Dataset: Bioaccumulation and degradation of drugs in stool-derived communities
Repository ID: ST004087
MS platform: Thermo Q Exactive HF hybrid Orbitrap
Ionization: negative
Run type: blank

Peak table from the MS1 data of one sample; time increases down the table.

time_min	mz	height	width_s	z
2.59	175.9240	3.9e4	7	-
2.59	446.9047	3.9e4	2	-
2.59	354.8288	3.5e4	6	-
2.59	312.9284	3.5e4	3	-
2.59	236.9293	2.9e4	4	-
2.59	187.9284	2.5e4	2	-
2.59	337.0297	2.4e4	3	-
2.60	194.9238	1.1e5	12	-
2.60	130.9914	1.1e5	2	-
2.60	256.8463	1.0e5	6	-
2.60	199.8506	8.1e4	7	-
2.60	90.9326	7.3e4	5	-
2.60	181.9889	6.7e4	2	-
2.60	132.8994	3.7e4	5	-
2.60	92.9281	2.1e4	3	-
2.60	136.8909	1.8e5	13	-
2.60	229.9009	4.5e4	5	-
2.60	174.8634	4.4e4	3	-
2.60	372.8082	3.8e4	11	-
2.60	89.9248	3.8e4	7	-
2.60	218.8532	3.8e4	3	-
2.60	97.9304	3.7e4	13	-
2.60	116.9325	3.4e4	2	-
2.60	147.9383	2.5e4	13	-
2.60	163.0143	2.4e4	14	-
2.61	212.9105	2.2e5	13	-
2.61	146.9225	1.5e5	5	-
2.61	201.9057	1.4e5	20	-
2.61	135.8940	9.0e4	5	-
2.61	147.9262	7.4e4	23	-
2.61	119.9067	5.7e4	5	-
2.61	217.8536	4.1e4	9	-
2.61	257.8567	4.1e4	13	-
2.61	101.9405	4.0e4	10	-
2.61	406.8469	3.4e4	5	-
2.61	325.8441	3.3e4	12	-
2.61	404.8467	3.0e4	4	-
2.61	241.9135	2.9e4	5	-
2.61	353.8964	2.7e4	4	-
2.61	145.9410	2.4e4	5	-
2.61	173.8834	2.4e4	6	-
2.61	289.8854	2.3e4	1	-
2.61	253.9036	2.1e4	4	-
2.61	129.0185	1.0e5	2	-
2.61	240.9964	3.9e4	1	-
2.61	332.8465	3.2e4	3	-
2.61	272.9342	3.1e4	1	-
2.61	262.9787	2.8e4	1	-
2.61	190.9757	2.5e4	4	-
2.61	122.0321	2.4e4	2	-
2.62	257.8465	2.9e4	4	-
2.62	68.0132	2.5e4	7	-
2.62	390.8382	2.1e4	3	-
2.62	260.9162	1.7e5	11	-
2.62	163.8967	1.1e5	5	-
2.62	262.9119	6.9e4	10	-
2.62	294.8308	6.7e4	6	-
2.62	388.8418	5.4e4	4	-
2.62	474.8345	5.3e4	5	-
2.62	417.8547	3.9e4	3	-
2.62	340.8358	3.8e4	3	-
2.62	286.8413	3.5e4	4	-
2.62	209.9186	3.4e4	3	-
2.62	284.8413	3.0e4	4	-
2.62	137.8911	2.5e4	11	-
2.62	400.8568	2.5e4	2	-
2.62	123.0192	2.5e4	14	-
2.62	271.0213	2.0e4	2	-
2.63	96.9687	1.5e5	5	-
2.63	116.9045	1.1e5	9	-
2.63	408.8234	7.4e4	4	-
2.63	182.8961	5.8e4	13	-
2.63	144.9425	5.5e4	5	-
2.63	336.8587	5.3e4	11	-
2.63	290.8540	3.3e4	4	-
2.63	188.9124	3.2e4	4	-
2.63	275.9060	3.1e4	4	-
2.63	136.8937	2.1e4	3	-
2.64	386.8414	8.8e4	4	-
2.64	102.9327	3.0e4	7	-
2.64	410.8232	2.8e4	3	-
2.64	343.8936	2.6e4	4	-
2.64	318.8735	2.2e4	4	-
2.64	348.8594	2.2e4	2	-
2.64	147.9462	2.1e4	5	-
2.64	240.9107	7.0e4	4	-
2.64	148.9384	3.4e4	11	-
2.64	172.8673	3.0e4	4	-
2.65	197.9090	4.1e4	18	-
2.65	145.9301	3.5e4	21	-
2.65	213.9107	3.0e4	5	-
2.65	138.9061	2.5e4	10	-
2.65	224.9990	2.4e4	10	-
2.65	306.9773	8.9e4	3	-
2.65	100.9146	6.8e4	4	-
2.65	240.9852	6.2e4	3	-
2.65	159.9385	4.1e4	18	-
2.65	308.9727	3.0e4	3	-
2.65	206.9055	3.0e4	8	-
2.65	321.0179	2.7e4	5	-
2.65	130.9568	2.7e4	8	-
2.65	238.8698	2.6e4	11	-
2.65	234.8720	2.6e4	12	-
2.65	161.9347	2.6e4	7	-
2.65	127.0393	2.0e4	9	-
2.66	185.0063	7.2e4	2	-
2.66	135.0292	6.2e4	3	-
2.66	192.9840	5.9e4	3	-
2.66	159.0460	5.2e4	2	-
2.66	255.0262	3.7e4	4	-
2.66	237.8710	3.5e4	7	-
2.66	257.0056	3.3e4	21	-
2.66	205.0090	3.2e4	3	-
2.66	103.0028	3.2e4	2	-
2.66	179.9184	3.1e4	2	-
2.66	146.9323	2.6e4	19	-
2.66	158.0453	2.5e4	3	-
2.66	173.0029	2.4e4	5	-
2.66	213.1240	2.2e4	5	-
2.66	353.0383	2.4e5	2	-
2.66	372.9645	2.0e5	2	-
2.66	233.9298	1.9e5	3	-
2.66	269.9698	1.8e5	2	-
2.66	190.9837	1.7e5	2	-
2.66	179.0556	1.7e5	3	-
2.66	118.9261	1.6e5	12	-
2.66	188.9411	1.6e5	2	-
2.66	160.9348	1.4e5	20	-
2.66	140.9854	1.4e5	5	-
2.66	186.9334	1.3e5	2	-
2.66	147.0292	1.3e5	3	-
2.66	287.0466	1.2e5	2	-
2.66	226.9605	1.2e5	2	-
2.66	421.0259	1.1e5	2	-
2.66	116.9056	8.8e4	4	-
2.66	440.9521	8.7e4	3	-
2.66	157.9306	8.6e4	2	-
2.66	234.9940	8.4e4	2	-
2.66	202.9971	8.2e4	3	-
2.66	355.0338	7.4e4	2	-
2.66	351.0375	7.3e4	2	-
2.66	282.0427	7.2e4	2	-
2.66	185.9469	7.1e4	3	-
2.66	489.0135	7.1e4	2	-
2.66	192.9992	6.8e4	2	-
2.66	142.9434	5.8e4	2	-
2.66	328.0483	5.6e4	2	-
2.66	283.0509	5.5e4	2	-
2.66	133.0135	5.5e4	3	-
2.66	202.9285	5.3e4	8	-
2.66	142.9810	5.1e4	3	-
2.66	223.0197	4.9e4	3	-
2.66	235.9815	4.9e4	2	-
2.66	174.9813	4.7e4	2	-
2.66	382.9201	4.7e4	2	-
2.66	128.9961	4.6e4	16	-
2.66	254.9265	4.5e4	9	-
2.66	285.9641	4.3e4	2	-
2.66	508.9393	4.2e4	3	-
2.66	92.9948	4.2e4	4	-
2.66	240.8707	4.1e4	8	-
2.66	331.9696	4.1e4	2	-
2.66	217.0126	4.0e4	3	-
2.66	162.9818	3.9e4	32	-
2.66	203.9365	3.8e4	3	-
2.66	228.9575	3.6e4	2	-
2.66	208.9343	3.6e4	10	-
2.66	162.9305	3.6e4	12	-
2.66	345.9802	3.6e4	2	-
2.66	210.9688	3.3e4	4	-
2.66	85.9456	3.3e4	13	-
2.66	363.8760	2.9e4	2	-
2.66	239.0147	2.8e4	6	-
2.66	235.9084	2.8e4	9	-
2.66	194.8986	2.8e4	5	-
2.66	319.0386	2.7e4	8	-
2.66	349.0129	2.6e4	2	-
2.66	319.0021	2.5e4	4	-
2.66	149.0069	2.5e4	2	-
2.66	157.0501	2.4e4	3	-
2.66	169.0612	2.4e4	6	-
2.66	157.0111	2.3e4	5	-
2.66	299.0158	2.3e4	6	-
2.66	146.9265	2.3e4	8	-
2.66	387.0270	2.2e4	3	-
2.66	112.0144	2.2e4	3	-
2.66	355.0209	2.1e4	4	-
2.67	116.9502	1.2e5	10	-
2.67	248.9219	7.6e4	3	-
2.67	286.9509	6.7e4	3	-
2.67	146.9934	6.5e4	2	-
2.67	209.0039	5.7e4	10	-
2.67	189.9398	4.2e4	2	-
2.67	564.9563	4.2e4	2	-
2.67	221.9026	3.8e4	6	-
2.67	305.0231	3.7e4	13	-
2.67	253.9797	3.5e4	2	-
2.67	143.9513	3.5e4	2	-
2.67	160.0609	3.3e4	6	-
2.67	297.9249	3.0e4	5	-
2.67	103.9194	2.8e4	7	-
2.67	171.9464	2.8e4	4	-
2.67	293.0492	2.7e4	3	-
2.67	122.9747	2.6e4	8	-
2.67	271.8968	2.6e4	3	-
2.67	175.9806	2.4e4	4	-
2.67	195.9133	2.4e4	10	-
2.67	283.0210	2.4e4	4	-
2.68	115.8973	5.7e4	8	-
2.68	238.9128	4.7e4	3	-
2.68	214.8794	4.5e4	12	-
2.68	289.0118	4.1e4	7	-
2.68	226.9947	3.7e4	26	-
2.68	116.9330	3.6e4	7	-
2.68	321.9673	3.4e4	2	-
2.68	208.9731	3.2e4	4	-
2.68	124.9542	2.9e4	4	-
2.68	165.0187	2.9e4	4	-
2.68	384.9215	2.4e4	3	-
2.68	117.9309	2.3e4	8	-
2.68	179.9722	2.1e4	3	-
2.68	259.9188	2.0e4	7	-
2.69	374.9648	5.3e4	3	-
2.69	450.9076	2.9e4	2	-
2.69	200.8507	2.8e4	7	-
2.69	109.0286	2.2e4	5	-
2.69	128.8773	2.2e4	4	-
2.69	108.9348	2.1e4	5	-
2.69	91.0190	9.5e4	15	-
2.70	264.8819	6.2e4	8	-
2.70	91.0044	5.7e4	6	-
2.70	385.8737	5.5e4	6	-
2.70	121.9432	5.5e4	19	-
2.70	340.8358	4.1e4	6	-
2.70	111.0072	2.5e4	3	-
2.70	188.9123	2.4e4	7	-
2.70	233.9706	2.1e4	2	-
2.70	170.8703	4.5e4	12	-
2.70	197.8894	3.3e4	6	-
2.71	472.8339	4.7e4	6	-
2.71	135.0098	4.0e4	10	-
2.71	227.1400	2.3e4	6	-
2.71	404.8461	2.3e4	2	-
2.71	192.9284	2.4e5	7	-
2.71	119.9462	1.3e5	13	-
2.71	180.0661	5.1e4	21	-
2.71	462.8787	4.8e4	5	-
2.71	186.0379	3.9e4	3	-
2.71	153.0299	2.0e4	6	-
2.71	170.9905	2.2e5	3	-
2.71	207.9183	1.1e5	7	-
2.71	134.8644	7.8e4	13	-
2.71	325.8622	4.7e4	7	-
2.71	330.8992	4.2e4	6	-
2.71	172.8673	4.0e4	6	-
2.71	321.0182	3.0e4	6	-
2.71	165.8939	2.7e4	6	-
2.71	230.8820	2.1e4	4	-
2.72	349.8674	6.7e4	8	-
2.72	294.8309	6.5e4	7	-
2.72	396.8914	6.0e4	6	-
2.72	229.9008	3.9e4	7	-
2.72	280.8983	3.5e4	6	-
2.72	140.0346	2.9e4	6	-
2.72	339.0087	2.5e4	4	-
2.72	149.0238	2.2e4	3	-
2.72	147.9414	2.2e4	4	-
2.72	196.9212	2.1e4	5	-
2.73	205.0090	2.9e4	5	-
2.73	351.8680	2.7e4	6	-
2.73	327.9064	2.6e4	3	-
2.73	398.8865	2.5e4	3	-
2.73	312.8362	2.4e4	4	-
2.73	464.8788	2.4e4	4	-
2.73	164.0671	2.2e4	2	-
2.73	400.8570	2.1e4	6	-
2.73	207.0083	2.1e4	3	-
2.73	240.9108	1.3e5	6	-
2.73	343.8935	3.6e4	6	-
2.73	72.0081	2.5e4	2	-
2.73	214.8590	2.3e4	5	-
2.73	190.8812	2.2e4	6	-
2.73	151.0394	2.2e4	3	-
2.73	132.8995	2.1e4	5	-
2.73	290.8540	2.1e4	5	-
2.74	328.9039	9.9e4	6	-
2.74	142.9810	4.8e4	6	-
2.74	162.8385	3.8e4	10	-
2.74	474.8343	3.7e4	6	-
2.74	338.8592	3.3e4	6	-
2.74	89.9248	2.8e4	6	-
2.74	181.9760	2.6e4	4	-
2.74	335.0337	2.4e4	3	-
2.74	393.8316	2.1e4	4	-
2.74	275.8796	2.0e4	4	-
2.74	386.8415	7.8e4	7	-
2.74	136.9090	7.3e4	11	-
2.74	174.8866	5.3e4	14	-
2.74	172.9407	3.0e4	12	-
2.74	102.9328	2.7e4	6	-
2.74	145.9302	2.2e4	5	-
2.74	384.8619	4.1e4	3	-
2.74	148.9383	3.4e4	6	-
2.74	179.9720	2.1e4	3	-
2.75	90.9862	8.7e4	3	-
2.75	408.8234	7.2e4	6	-
2.75	275.9060	5.5e4	6	-
2.75	388.8417	4.9e4	6	-
2.75	342.8745	3.2e4	6	-
2.75	435.8942	3.1e4	5	-
2.75	286.8413	2.8e4	5	-
2.75	303.8963	2.8e4	5	-
2.75	241.9134	2.6e4	6	-
2.75	317.8302	2.5e4	6	-
2.75	145.9410	2.5e4	6	-
2.75	170.0453	2.2e4	5	-
2.75	353.8961	2.2e4	4	-
2.75	171.0657	2.0e4	2	-
2.76	180.8991	1.8e5	13	-
2.76	367.9066	1.2e5	8	-
2.76	260.9162	1.1e5	6	-
2.76	332.8694	4.9e4	11	-
2.76	417.8546	3.7e4	6	-
2.76	315.8334	3.5e4	6	-
2.76	100.9144	3.3e4	8	-
2.76	92.9191	2.8e4	5	-
2.76	209.9187	2.5e4	6	-
2.76	236.8871	2.4e4	6	-
2.76	174.8635	2.1e4	5	-
2.76	140.9853	1.1e5	8	-
2.76	262.9118	4.6e4	6	-
2.76	158.9780	3.8e4	6	-
2.76	218.8531	2.6e4	7	-
2.76	411.8813	2.3e4	5	-
2.76	190.8784	2.0e4	2	-
2.77	387.1145	3.5e4	1	-
2.77	190.0505	2.9e4	15	-
2.77	116.9228	2.8e4	6	-
2.77	150.0012	2.4e4	6	-
2.77	168.8356	6.0e4	5	-
2.77	160.8414	5.5e4	6	-
2.77	187.8606	3.8e4	6	-
2.77	126.8802	3.2e4	11	-
2.77	213.9107	2.6e4	5	-
2.77	90.9983	2.4e4	6	-
2.77	291.8961	2.1e4	4	-
2.78	172.0883	2.4e5	2	-
2.78	164.9565	1.7e5	10	-
2.78	170.8327	8.5e4	5	-
2.78	170.9436	8.0e4	14	-
2.78	240.0763	7.7e4	2	-
2.78	161.9130	5.0e4	21	-
2.78	172.8299	3.8e4	5	-
2.78	68.0132	2.8e4	7	-
2.78	346.0556	2.1e4	2	-
2.79	218.0805	1.3e5	2	-
2.79	91.0187	9.3e4	12	-
2.79	286.0682	7.1e4	2	-
2.79	154.9276	3.4e4	7	-
2.79	186.0768	2.1e4	2	-
2.79	103.9756	1.1e5	13	-
2.79	86.0238	3.1e4	10	-
2.79	388.9593	2.3e4	3	-
2.80	227.0128	2.4e5	2	-
2.80	269.0351	2.4e5	2	-
2.80	268.0273	2.3e5	2	-
2.80	236.0912	2.3e5	2	-
2.80	75.0301	1.9e5	2	-
2.80	373.0724	1.8e5	2	-
2.80	311.0165	1.5e5	3	-
2.80	252.9847	1.3e5	3	-
2.80	196.9498	1.3e5	2	-
2.80	101.9800	1.2e5	17	-
2.80	274.9666	1.2e5	3	-
2.80	167.0091	1.1e5	2	-
2.80	174.0348	9.7e4	2	-
2.80	281.0193	9.6e4	2	-
2.80	295.0006	8.4e4	2	-
2.80	208.9789	7.0e4	2	-
2.80	254.9844	6.6e4	3	-
2.80	385.0286	5.6e4	4	-
2.80	273.0169	5.5e4	6	-
2.80	203.0417	4.8e4	2	-
2.80	204.9834	4.5e4	2	-
2.80	176.0382	3.0e4	20	-
2.80	126.0301	2.3e4	18	-
2.81	112.9634	1.9e5	7	-
2.81	383.0280	1.9e5	2	-
2.81	147.0292	1.7e5	3	-
2.81	305.0120	1.6e5	2	-
2.81	317.0407	1.5e5	2	-
2.81	162.9887	1.3e5	2	-
2.81	185.0063	1.2e5	3	-
2.81	248.9219	1.1e5	3	-
2.81	188.9412	1.1e5	3	-
2.81	90.9869	9.9e4	3	-
2.81	315.9697	9.2e4	3	-
2.81	73.0144	8.7e4	2	-
2.81	144.9783	7.7e4	1	-
2.81	285.9644	6.7e4	2	-
